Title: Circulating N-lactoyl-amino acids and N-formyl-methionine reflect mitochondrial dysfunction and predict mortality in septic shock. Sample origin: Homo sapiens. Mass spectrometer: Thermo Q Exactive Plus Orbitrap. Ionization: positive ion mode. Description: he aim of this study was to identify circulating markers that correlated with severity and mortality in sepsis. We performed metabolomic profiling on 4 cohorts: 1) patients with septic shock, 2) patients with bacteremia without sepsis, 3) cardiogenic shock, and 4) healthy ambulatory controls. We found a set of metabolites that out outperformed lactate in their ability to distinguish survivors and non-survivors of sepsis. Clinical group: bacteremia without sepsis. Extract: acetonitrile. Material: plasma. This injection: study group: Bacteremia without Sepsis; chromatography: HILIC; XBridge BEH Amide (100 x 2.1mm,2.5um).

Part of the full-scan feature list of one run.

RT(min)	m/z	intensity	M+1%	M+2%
5.57	403.942	6.5e5	-	-
5.57	175.050	6.2e5	-	-
5.57	155.041	4.6e5	-	-
5.57	307.964	3.5e5	-	-
5.57	245.944	3.0e5	-	-
5.57	248.002	2.8e5	-	-
5.57	79.990	2.1e5	-	-
5.59	227.949	3.6e5	-	-
5.61	374.809	1.1e6	-	-
5.61	503.056	7.8e5	-	-
5.61	208.048	6.0e5	-	-
5.61	336.853	3.9e5	-	-
5.61	474.765	3.5e5	-	-
5.61	276.928	2.4e5	-	-
5.61	414.762	2.1e5	-	-
5.61	476.762	1.9e5	-	-
5.61	572.742	1.9e5	-	-
5.61	534.785	1.8e5	-	-
5.61	99.055	1.0e5	-	-
5.61	72.081	9.5e4	-	-
5.63	232.842	1.0e6	-	-
5.63	276.832	8.5e5	-	-
5.63	142.993	6.4e5	-	-
5.63	396.022	6.3e5	-	-
5.63	376.788	6.2e5	-	-
5.63	178.951	5.5e5	-	-
5.63	412.764	4.4e5	-	-
5.63	102.055	4.2e5	-	-
5.63	118.061	3.7e5	-	-
5.63	141.998	2.8e5	-	-
5.63	288.075	2.5e5	-	-
5.63	378.786	2.2e5	-	-
5.63	338.832	2.1e5	-	-
5.63	152.038	1.9e5	-	-
5.63	634.739	1.8e5	-	-
5.63	149.024	1.6e5	-	-
5.65	314.787	1.1e6	-	-
5.65	361.173	9.1e5	-	-
5.65	197.975	4.1e5	-	-
5.65	175.108	3.6e5	-	-
5.65	316.785	3.5e5	-	-
5.65	234.840	3.2e5	-	-
5.65	414.743	2.8e5	-	-
5.65	278.830	2.7e5	-	-
5.65	476.744	2.5e5	-	-
5.65	370.754	2.3e5	-	-
5.65	576.700	2.1e5	-	-
5.65	213.063	2.1e5	-	-
5.65	201.066	1.9e5	-	-
5.65	205.085	1.6e5	-	-
5.65	438.788	1.4e5	-	-
5.65	514.699	1.4e5	-	-
5.65	478.742	1.3e5	-	-
5.65	201.044	1.0e5	-	-
5.65	100.076	7.1e4	-	-
5.67	74.060	9.0e5	-	-
5.67	246.237	8.8e5	-	-
5.67	237.181	6.2e5	-	-
5.67	233.933	5.4e5	-	-
5.67	111.148	5.0e5	-	-
5.67	392.967	3.7e5	-	-
5.67	199.001	2.0e5	-	-
5.67	84.044	1.6e5	-	-
5.67	416.741	1.1e5	-	-
5.69	163.110	1.1e6	-	-
5.69	170.092	9.5e5	-	-
5.69	355.012	7.8e5	-	-
5.69	102.091	5.8e5	-	-
5.69	124.087	1.7e5	-	-
5.69	180.087	1.2e5	-	-
5.69	128.071	1.2e5	-	-
5.69	256.300	1.1e5	-	-
5.69	104.071	8.6e4	-	-
5.71	144.102	8.3e5	-	-
5.71	83.060	5.6e5	-	-
5.73	98.058	1.1e6	-	-
5.73	291.128	1.1e6	-	-
5.73	382.949	9.9e5	-	-
5.73	122.964	9.0e5	-	-
5.73	151.048	8.9e5	-	-
5.73	464.952	8.4e5	-	-
5.73	246.033	6.7e5	-	-
5.73	282.071	6.5e5	-	-
5.73	361.020	2.7e5	-	-
5.75	134.019	9.4e5	-	-
5.75	241.998	9.2e5	-	-
5.75	78.046	9.0e5	-	-
5.75	389.973	6.6e5	-	-
5.75	137.984	5.8e5	-	-
5.75	628.959	5.8e5	-	-
5.75	301.036	5.7e5	-	-
5.75	710.962	5.5e5	-	-
5.75	76.039	4.5e5	-	-
5.75	357.157	4.0e5	-	-
5.77	307.971	1.2e6	-	-
5.77	391.980	1.1e6	-	-
5.77	202.006	1.1e6	-	-
5.77	696.030	1.1e6	-	-
5.77	612.021	1.0e6	-	-
5.77	694.987	1.0e6	-	-
5.77	534.975	8.6e5	-	-
5.77	555.986	8.5e5	-	-
5.77	694.024	8.5e5	-	-
5.77	637.989	8.2e5	-	-
5.77	669.960	7.5e5	-	-
5.77	576.498	7.4e5	-	-
5.77	471.976	7.3e5	-	-
5.77	473.984	7.2e5	-	-
5.77	776.990	7.1e5	-	-
5.77	717.985	6.3e5	-	-
5.77	553.980	6.0e5	-	-
5.77	778.034	5.6e5	-	-
5.77	635.982	5.5e5	-	-
5.77	575.495	4.0e5	-	-
5.77	719.991	3.9e5	-	-
5.77	186.981	3.7e5	-	-
5.77	710.481	3.2e5	-	-
5.77	882.955	3.2e5	-	-
5.77	430.104	2.4e5	-	-
5.77	940.994	2.4e5	-	-
5.79	575.977	8.4e5	-	-
5.79	432.974	8.3e5	-	-
5.79	937.003	7.6e5	-	-
5.79	546.956	7.5e5	-	-
5.79	587.957	6.6e5	-	-
5.79	720.518	6.3e5	54	-
5.79	517.991	6.1e5	-	-
5.79	535.496	5.9e5	-	-
5.79	269.048	5.1e5	-	-
5.79	534.493	4.9e5	-	-
5.79	792.965	3.9e5	-	-
5.79	681.941	3.7e5	-	-
5.79	629.480	3.7e5	-	-
5.79	858.992	3.6e5	-	-
5.79	187.024	3.4e5	-	-
5.79	780.982	3.3e5	-	-
5.79	763.944	3.2e5	-	-
5.79	187.080	2.9e5	-	-
5.79	87.749	2.5e5	-	-
5.79	706.933	2.1e5	-	-
5.79	927.950	1.7e5	-	-
5.80	638.012	1.1e6	-	-
5.80	616.978	9.8e5	-	-
5.80	336.986	9.0e5	-	-
5.80	919.963	8.4e5	-	-
5.80	773.500	8.3e5	-	-
5.80	814.500	8.1e5	-	-
5.80	500.992	7.3e5	-	-
5.80	90.977	7.2e5	-	-
5.80	908.484	6.0e5	-	-
5.80	896.503	5.1e5	-	-
5.80	802.519	4.7e5	-	-
5.80	739.982	4.7e5	-	-
5.80	920.464	4.6e5	-	-
5.80	874.967	4.6e5	-	-
5.80	640.939	4.6e5	-	-
5.80	298.025	3.9e5	-	-
5.80	517.935	3.6e5	-	-
5.80	505.954	3.5e5	-	-
5.80	244.954	3.3e5	-	-
5.80	135.003	3.1e5	-	-
5.80	862.988	2.9e5	-	-
5.80	558.936	2.7e5	-	-
5.80	75.443	2.5e5	-	-
5.80	598.991	2.4e5	-	-
5.80	108.249	2.3e5	-	-
5.82	621.474	1.1e6	-	-
5.82	802.020	1.1e6	-	-
5.82	878.961	1.1e6	-	-
5.82	228.022	1.0e6	-	-
5.82	785.479	9.7e5	-	-
5.82	744.478	9.6e5	-	-
5.82	418.989	8.7e5	-	-
5.82	657.979	7.1e5	-	-
5.82	989.985	6.9e5	-	-
5.82	751.963	6.2e5	-	-
5.82	84.556	6.1e5	-	-
5.82	761.519	6.0e5	-	-
5.82	698.981	5.5e5	-	-
5.82	704.980	5.5e5	-	-
5.82	867.483	5.4e5	-	-
5.82	78.107	5.2e5	-	-
5.82	251.983	4.7e5	-	-
5.82	599.937	4.6e5	-	-
5.82	580.972	4.5e5	-	-
5.82	937.506	4.1e5	-	-
5.82	664.998	4.0e5	-	-
5.82	87.218	3.6e5	-	-
5.82	93.667	3.2e5	-	-
5.82	143.154	2.3e5	-	-
5.82	75.556	2.1e5	-	-
5.84	896.003	1.1e6	-	-
5.84	540.973	8.6e5	-	-
5.84	797.460	8.5e5	-	-
5.84	960.965	7.5e5	-	-
5.84	826.481	7.4e5	-	-
5.84	884.021	7.3e5	-	-
5.84	978.004	6.0e5	-	-
5.84	855.502	5.6e5	-	-
5.84	674.956	5.6e5	-	-
5.84	662.975	5.1e5	-	-
5.84	843.521	4.9e5	-	-
5.84	949.485	4.8e5	-	-
5.84	679.515	4.6e5	-	-
5.84	267.111	4.3e5	-	-
5.84	582.994	4.1e5	-	-
5.84	555.000	4.0e5	-	-
5.84	104.982	3.9e5	-	-
5.84	966.025	3.0e5	-	-
5.84	266.607	2.7e5	-	-
5.84	964.957	2.3e5	-	-
5.86	229.155	9.9e5	-	-
5.86	365.105	8.0e5	-	-
5.86	104.980	6.6e5	-	-
5.86	268.850	5.7e5	-	-
5.86	186.967	3.5e5	-	-
5.88	499.990	9.0e5	-	-
5.88	251.137	6.3e5	-	-
5.88	84.556	4.1e5	-	-
5.88	566.975	3.5e5	-	-
5.88	105.999	2.4e5	-	-
5.88	354.009	2.4e5	-	-
5.88	600.018	2.3e5	-	-
5.88	956.970	1.7e5	-	-
5.90	207.014	1.2e6	-	-
5.90	611.014	1.1e6	-	-
5.90	128.948	9.6e5	-	-
5.90	847.064	9.6e5	-	-
5.90	540.991	9.5e5	-	-
5.90	652.015	9.4e5	-	-
5.90	789.023	9.3e5	-	-
5.90	622.996	8.8e5	-	-
5.90	377.028	8.8e5	-	-
5.90	253.015	7.8e5	-	-
5.90	371.020	7.0e5	-	-
5.90	745.999	6.9e5	32	-
5.90	687.103	6.8e5	-	-
5.90	459.031	6.3e5	-	-
5.90	663.996	6.0e5	-	-
5.90	871.025	6.0e5	-	-
5.90	552.972	5.9e5	-	-
5.90	693.017	5.7e5	-	-
5.90	734.019	5.4e5	-	-
5.90	775.020	4.8e5	-	-
5.90	289.017	4.2e5	-	-
5.90	757.980	4.0e5	-	-
5.90	593.973	3.9e5	-	-
5.90	458.987	3.2e5	-	-
5.90	582.495	2.5e5	-	-
5.90	810.957	2.4e5	-	-
5.90	391.997	2.1e5	-	-
5.92	488.009	6.5e5	-	-
5.92	603.035	4.6e5	-	-
5.92	269.062	2.5e5	-	-
5.94	282.044	8.6e5	-	-
5.94	268.971	4.9e5	-	-
5.94	268.966	2.9e5	-	-
5.96	364.047	8.2e5	-	-
5.96	563.039	8.1e5	-	-
5.96	446.050	4.0e5	-	-
5.96	551.003	3.5e5	-	-
5.96	541.951	3.0e5	-	-
5.96	169.980	2.8e5	-	-
5.96	505.955	2.3e5	-	-
5.98	399.033	1.1e6	-	-
5.98	481.036	1.1e6	-	-
5.98	232.017	1.0e6	-	-
5.98	257.009	9.5e5	-	-
5.98	340.991	8.4e5	-	-
5.98	396.023	7.3e5	-	-
5.98	106.050	7.1e5	-	-
5.98	422.994	6.7e5	-	-
5.98	337.981	6.4e5	-	-
5.98	645.041	5.6e5	-	-
5.98	478.026	5.4e5	-	-
5.98	419.984	4.2e5	-	-
5.98	504.997	4.1e5	-	-
5.98	560.029	4.0e5	-	-
5.98	587.000	4.0e5	-	-
5.98	78.107	3.7e5	-	-
5.98	106.972	3.5e5	-	-
5.98	486.990	2.3e5	-	-
5.98	610.056	2.2e5	-	-
5.98	266.923	2.1e5	-	-
6.00	341.031	1.1e6	-	-
6.00	259.028	9.2e5	-	-
6.00	104.956	8.4e5	-	-
6.00	296.066	6.6e5	-	-
6.00	423.034	5.9e5	-	-
6.00	505.037	4.4e5	-	-
6.00	186.910	4.2e5	-	-
6.00	281.009	4.0e5	-	-
6.00	838.963	3.1e5	-	-
6.00	104.976	2.5e5	-	-
6.00	377.946	2.0e5	-	-
6.00	534.410	2.0e5	-	-
6.01	133.061	8.2e5	-	-
6.01	87.977	7.4e5	-	-
6.01	364.992	2.3e5	-	-
6.03	168.100	1.1e6	-	-
6.03	250.102	8.0e5	-	-
6.03	104.999	4.8e5	-	-
6.03	105.005	4.7e5	-	-
6.05	239.064	1.2e6	-	-
6.05	533.909	1.1e6	-	-
6.05	832.900	1.0e6	-	-
6.05	574.911	9.2e5	-	-
6.05	615.912	9.2e5	-	-
6.05	750.897	8.3e5	-	-
6.05	697.915	7.9e5	-	-
6.05	604.433	6.4e5	-	-
6.05	294.938	6.2e5	-	-
6.05	791.899	5.0e5	-	-
6.05	727.437	4.8e5	-	-
6.05	296.918	2.4e5	-	-
6.05	721.876	2.2e5	-	-
6.05	135.003	2.1e5	-	-
6.05	171.149	2.0e5	-	-
6.05	203.053	1.8e5	-	-
6.05	85.040	1.2e5	-	-
6.07	668.894	1.1e6	-	-
6.07	438.916	9.8e5	-	-
6.07	586.891	8.6e5	-	-
6.07	504.888	7.3e5	-	-
6.07	542.927	4.3e5	-	-
6.07	821.420	3.5e5	-	-
6.07	378.921	3.5e5	-	-
6.07	520.945	3.3e5	-	-
6.07	803.879	2.9e5	-	-
6.07	680.875	2.8e5	-	-
6.07	510.937	2.4e5	-	-
6.07	462.904	2.2e5	-	-
6.07	340.882	2.1e5	-	-
6.07	885.882	2.1e5	-	-
6.07	252.953	1.9e5	-	-
6.07	730.894	1.8e5	-	-
6.07	460.066	1.4e5	-	-
6.09	128.958	1.1e6	-	-
6.09	384.073	9.6e5	-	-
6.09	214.056	8.7e5	-	-
6.09	253.999	6.8e5	-	-
6.09	914.904	6.4e5	-	-
6.09	378.062	5.7e5	-	-
6.09	639.873	3.2e5	-	-
6.09	296.060	3.0e5	-	-
6.09	278.944	2.8e5	-	-
6.09	400.903	2.7e5	-	-
6.09	272.957	2.1e5	-	-
6.09	812.898	1.5e5	-	-
6.11	176.103	8.4e5	-	-
6.11	302.070	8.2e5	-	-
6.11	105.029	7.0e5	-	-
6.11	159.077	4.0e5	-	-
6.11	548.079	3.6e5	-	-
6.11	318.900	3.3e5	-	-
6.11	140.068	3.1e5	-	-
6.11	129.003	2.7e5	-	-
6.11	451.906	2.4e5	-	-
6.11	651.853	2.3e5	-	-
6.11	967.886	1.7e5	-	-
6.11	208.939	1.6e5	-	-
6.13	264.119	1.0e6	-	-
6.13	182.115	6.8e5	-	-
6.13	709.895	4.6e5	-	-
6.13	269.148	4.4e5	-	-
6.13	226.976	4.2e5	-	-
6.13	128.960	3.8e5	-	-
6.13	187.082	3.5e5	-	-
6.13	844.881	3.3e5	-	-
6.13	751.898	2.4e5	-	-
6.13	105.581	2.1e5	-	-
6.13	628.395	2.0e5	-	-
6.13	774.857	1.8e5	-	-
6.15	128.949	1.2e6	-	-
6.15	779.918	8.5e5	49	-
6.15	656.913	8.4e5	-	-
6.15	520.920	7.2e5	-	-
6.15	943.925	5.4e5	-	-
6.15	955.904	3.6e5	-	-
6.15	824.970	3.3e5	-	-
6.17	492.907	1.1e6	-	-
6.17	130.958	1.0e6	-	-
6.17	518.966	1.0e6	-	-
6.17	738.917	9.3e5	-	-
6.17	602.922	7.4e5	-	-
6.17	820.920	7.3e5	31	-
6.17	826.481	7.2e5	-	-
6.17	861.921	6.9e5	-	-
6.17	646.912	6.6e5	-	-
6.17	172.980	6.5e5	-	-
6.17	622.976	6.4e5	-	-
6.17	867.482	6.0e5	-	-
6.17	809.440	5.9e5	-	-
6.17	563.933	5.7e5	-	-
6.17	481.429	5.1e5	82	-
6.17	592.954	5.1e5	-	-
6.17	810.917	4.9e5	-	-
6.17	949.485	4.5e5	-	-
6.17	739.418	3.7e5	-	-
6.17	698.417	3.6e5	-	-
